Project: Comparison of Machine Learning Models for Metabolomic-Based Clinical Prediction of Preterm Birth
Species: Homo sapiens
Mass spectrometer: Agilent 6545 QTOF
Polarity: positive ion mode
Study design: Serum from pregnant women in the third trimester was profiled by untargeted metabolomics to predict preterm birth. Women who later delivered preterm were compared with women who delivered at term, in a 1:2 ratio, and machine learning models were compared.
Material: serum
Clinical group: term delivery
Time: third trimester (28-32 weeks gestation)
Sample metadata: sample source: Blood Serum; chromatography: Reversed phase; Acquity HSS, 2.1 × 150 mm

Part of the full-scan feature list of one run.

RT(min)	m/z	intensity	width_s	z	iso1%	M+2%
10.64	335.182	2.9e3	3	1	17	-
10.75	90.507	6.3e3	237	-	-	-
10.77	331.187	5.9e3	3	1	14	-
10.85	409.198	3.6e3	3	1	23	-
10.88	379.187	1.0e4	3	1	16	-
10.91	291.229	4.4e3	4	1	16	-
10.94	301.141	3.3e4	4	1	12	1
10.96	409.198	3.7e3	5	1	22	-
11.02	331.188	3.3e4	4	1	12	1
11.03	379.187	1.0e4	5	1	16	3
11.06	349.177	1.3e4	3	1	16	2
11.12	283.224	3.8e3	5	1	15	-
11.12	327.250	2.8e3	4	1	21	-
11.58	368.424	5.1e3	20	1	23	-
11.77	309.203	4.4e3	3	1	14	-
12.03	437.287	8.4e3	2	1	21	-
12.04	367.188	3.5e3	4	1	18	33
12.12	146.980	4.2e3	92	-	-	-
12.14	144.982	9.8e3	96	-	-	-
12.16	118.123	3.8e3	53	-	-	-
12.24	494.565	4.1e3	7	1	32	-
12.36	361.166	9.2e3	4	1	18	28
12.43	184.986	3.1e3	6	-	-	-
12.45	682.362	6.5e3	3	1	31	-
12.46	659.286	5.4e3	3	1	25	-
12.49	337.166	7.4e3	7	1	16	32
12.49	535.396	4.4e3	2	1	21	-
12.50	509.380	3.6e3	3	1	29	-
12.53	522.596	9.6e3	8	-	-	-
12.54	523.599	3.0e3	8	1	14	-
12.60	184.986	3.1e3	12	-	-	-
12.89	550.628	1.4e4	11	1	30	4
12.95	491.370	5.5e3	3	1	24	-
12.95	408.307	4.0e3	4	1	18	-
12.96	561.412	1.2e4	3	1	24	-
12.96	583.393	3.4e3	3	1	28	-
12.96	513.352	2.7e3	4	1	27	-
12.97	563.428	8.4e4	3	1	26	3
12.97	585.410	2.7e4	3	1	22	3
12.97	226.951	4.9e3	6	-	-	-
12.97	607.391	3.8e3	3	1	29	-
13.12	491.370	4.7e3	4	-	-	-
13.13	563.428	1.8e4	2	1	25	4
13.13	585.410	6.2e3	2	1	24	-
13.28	118.122	3.0e3	100	-	-	-
13.61	144.982	7.6e3	101	-	-	-
13.63	146.980	3.4e3	102	-	-	-
14.09	423.250	3.9e3	4	-	-	-
14.75	116.971	4.5e3	15	-	-	-
14.75	143.959	1.1e4	14	-	-	-
14.75	243.884	2.8e3	13	1	15	34
14.76	184.986	1.8e4	15	1	4	35
14.76	91.504	6.8e3	9	-	-	-
14.76	115.964	6.6e3	9	-	-	-
14.76	201.976	4.3e3	11	-	-	-
14.77	90.507	2.0e4	8	-	-	-
14.77	98.961	5.1e3	13	-	-	-
14.77	145.954	4.0e3	14	-	-	-
15.05	184.985	8.6e3	2	-	-	-
